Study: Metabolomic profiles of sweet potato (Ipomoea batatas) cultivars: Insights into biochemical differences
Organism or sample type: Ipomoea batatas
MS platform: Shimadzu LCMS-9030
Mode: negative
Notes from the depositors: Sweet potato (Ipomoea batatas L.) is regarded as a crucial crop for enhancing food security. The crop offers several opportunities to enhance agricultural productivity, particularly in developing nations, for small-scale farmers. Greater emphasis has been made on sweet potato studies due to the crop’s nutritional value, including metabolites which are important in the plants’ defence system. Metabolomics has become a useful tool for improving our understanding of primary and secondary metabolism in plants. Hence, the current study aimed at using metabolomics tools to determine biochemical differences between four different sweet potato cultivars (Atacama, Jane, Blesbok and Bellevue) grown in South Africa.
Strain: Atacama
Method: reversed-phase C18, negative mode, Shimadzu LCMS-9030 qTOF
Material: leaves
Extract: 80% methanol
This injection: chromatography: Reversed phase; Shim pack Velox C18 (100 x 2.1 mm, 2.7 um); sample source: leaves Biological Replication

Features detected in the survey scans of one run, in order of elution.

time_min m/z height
3.63 404.150 2.7e3
3.63 475.145 1.6e3
3.63 269.082 1.6e3
3.63 826.210 1.5e3
3.63 297.098 1.3e3
3.63 842.208 1.2e3
3.63 935.241 1.1e3
3.63 889.185 3.9e3
3.63 447.151 1.6e3
3.63 635.111 1.2e3
3.64 763.244 2.0e3
3.64 787.186 1.5e3
3.64 556.125 1.4e3
3.64 393.038 1.3e3
3.64 437.145 1.2e3
3.64 650.153 1.2e3
3.64 531.005 1.1e3
3.64 567.092 3.6e3
3.64 435.095 3.5e3
3.64 323.041 2.8e3
3.64 423.132 2.7e3
3.64 345.098 1.9e3
3.64 569.090 1.7e3
3.64 475.089 1.7e3
3.64 359.076 1.3e3
3.64 433.097 4.3e3
3.64 191.018 3.5e3
3.64 551.177 2.2e3
3.64 915.220 1.4e3
3.65 383.099 4.5e3
3.65 339.051 4.2e3
3.65 825.208 2.3e3
3.65 137.024 2.2e3
3.65 892.201 1.6e3
3.65 739.172 1.3e3
3.65 577.121 1.3e3
3.65 998.271 1.1e3
3.65 641.116 3.8e3
3.65 643.103 2.4e3
3.65 851.205 1.8e3
3.65 745.236 1.5e3
3.65 921.211 1.5e3
3.65 855.165 1.5e3
3.65 770.207 1.5e3
3.65 639.156 1.3e3
3.65 827.212 1.2e3
3.65 857.216 1.1e3
3.65 488.129 3.3e3
3.65 433.598 2.0e3
3.65 627.108 1.6e3
3.65 919.282 1.5e3
3.65 647.181 1.5e3
3.65 568.096 1.4e3
3.65 532.655 1.2e3
3.65 893.194 1.2e3
3.66 389.088 4.1e3
3.66 455.154 2.7e3
3.66 295.082 2.3e3
3.66 806.134 2.3e3
3.66 741.262 2.1e3
3.66 223.028 1.8e3
3.66 717.146 1.3e3
3.66 399.130 1.3e3
3.66 447.064 1.3e3
3.66 689.137 1.3e3
3.66 917.217 1.2e3
3.66 599.102 1.1e3
3.66 293.086 2.3e3
3.66 274.072 1.6e3
3.66 925.225 1.5e3
3.66 826.217 1.5e3
3.66 297.007 1.3e3
3.66 485.133 1.1e3
3.67 824.205 4.5e3
3.67 829.189 2.1e3
3.67 941.270 1.7e3
3.67 777.262 1.6e3
3.67 853.208 1.4e3
3.67 653.162 1.4e3
3.67 775.340 1.4e3
3.67 384.102 1.2e3
3.67 947.246 1.2e3
3.67 535.629 1.1e3
3.67 351.129 1.1e3
3.67 805.130 4.4e3
3.67 535.133 4.0e3
3.67 577.156 3.2e3
3.67 531.543 1.2e3
3.67 593.144 1.2e3
3.67 569.125 1.2e3
3.67 434.606 2.5e3
3.67 727.118 2.2e3
3.67 601.135 1.5e3
3.67 517.132 1.3e3
3.67 619.137 1.2e3
3.68 965.258 4.2e3
3.68 489.093 2.0e3
3.68 631.042 1.5e3
3.68 831.185 1.4e3
3.68 487.091 1.4e3
